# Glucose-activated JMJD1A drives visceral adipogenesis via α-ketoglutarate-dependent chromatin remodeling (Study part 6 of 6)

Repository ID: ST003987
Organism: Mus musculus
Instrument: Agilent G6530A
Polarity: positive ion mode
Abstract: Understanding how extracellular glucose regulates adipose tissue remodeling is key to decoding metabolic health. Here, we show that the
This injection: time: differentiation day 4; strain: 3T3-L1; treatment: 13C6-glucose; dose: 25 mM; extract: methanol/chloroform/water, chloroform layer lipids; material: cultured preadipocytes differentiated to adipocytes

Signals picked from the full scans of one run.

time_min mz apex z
9.83 720.558 8.6e4 1
9.83 806.572 3.2e4 1
9.83 1448.062 5.1e3 1
9.84 369.351 4.0e3 1
9.84 724.563 3.2e3 1
9.85 809.578 1.8e3 -
9.88 1540.127 2.3e3 1
9.89 279.159 1.5e3 1
9.90 782.574 3.2e5 1
9.90 167.034 1.7e3 -
9.90 730.553 1.3e3 1
9.94 692.550 5.0e3 -
9.96 832.582 9.5e3 1
9.98 518.491 2.3e3 1
9.98 1504.123 2.0e3 1
9.98 536.500 1.9e3 1
9.98 1432.028 1.5e3 1
10.00 716.529 1.8e5 1
10.01 746.576 9.1e5 1
10.01 1462.085 3.1e3 1
10.01 790.573 2.2e3 1
10.01 1432.039 1.6e3 1
10.03 1492.126 4.8e3 1
10.04 750.582 2.7e4 1
10.04 764.527 1.8e4 1
10.04 770.566 3.0e3 1
10.05 754.596 6.7e3 1
10.06 808.588 7.8e4 1
10.11 554.477 1.9e3 1
10.13 740.526 7.3e4 1
10.13 722.513 2.6e4 1
10.13 792.587 2.1e3 1
10.13 743.542 1.4e3 1
10.16 718.577 8.7e4 1
10.16 784.587 7.4e4 1
10.18 731.608 9.9e4 1
10.18 733.592 6.0e3 -
10.19 834.597 3.4e3 1
10.21 772.587 1.2e5 1
10.21 790.547 1.1e4 1
10.24 740.580 5.3e3 -
10.25 734.576 7.3e5 1
10.26 1468.128 3.7e3 1
10.27 704.528 1.9e4 1
10.27 741.585 2.9e3 -
10.28 742.574 1.5e4 1
10.30 748.532 1.1e4 1
10.32 808.582 1.7e4 1
10.34 744.589 1.4e4 1
10.36 796.596 3.0e3 1
10.37 674.512 5.4e4 1
10.37 767.568 1.4e4 -
10.38 810.599 6.7e3 -
10.39 794.625 1.8e4 1
10.39 706.568 2.5e3 1
10.39 1434.082 2.1e3 1
10.45 1527.157 1.6e3 1
10.46 730.545 3.7e3 1
10.47 792.569 3.5e3 -
10.50 1520.168 1.6e5 1
10.51 760.591 3.4e6 1
10.51 768.602 1.4e4 1
10.51 1525.175 2.5e3 -
10.51 761.972 2.2e3 -
10.52 757.622 3.1e3 -
10.56 1508.109 2.9e3 1
10.57 700.530 1.6e4 1
10.58 748.542 4.8e4 1
10.60 792.588 1.0e4 1
10.61 820.642 4.3e3 1
10.62 733.588 1.5e3 -
10.63 1546.175 7.0e3 1
10.63 732.576 3.8e3 -
10.63 754.540 3.1e3 1
10.69 794.606 1.1e4 1
10.71 786.608 1.2e6 1
10.71 724.531 1.2e5 1
10.71 1572.190 5.7e3 1
10.71 1510.118 2.7e3 1
10.74 520.508 8.1e3 1
10.74 538.519 5.7e3 1
10.74 1442.052 1.3e3 1
10.77 1504.127 2.3e3 1
10.78 775.567 6.5e3 1
10.78 742.538 2.9e3 1
10.78 745.613 1.3e3 -
10.78 818.604 1.3e3 1
10.79 718.552 1.8e5 1
10.79 748.585 1.1e4 1
10.79 721.551 2.6e3 1
10.81 834.598 9.6e3 1
10.81 1436.067 1.7e3 1
10.85 1468.069 1.8e3 1
10.85 758.587 1.5e3 -
10.90 750.548 1.2e5 1
10.90 466.534 4.2e3 1
10.90 556.494 4.0e3 1
10.90 559.501 1.4e3 1
10.92 810.603 1.1e5 1
10.95 720.589 2.6e4 1
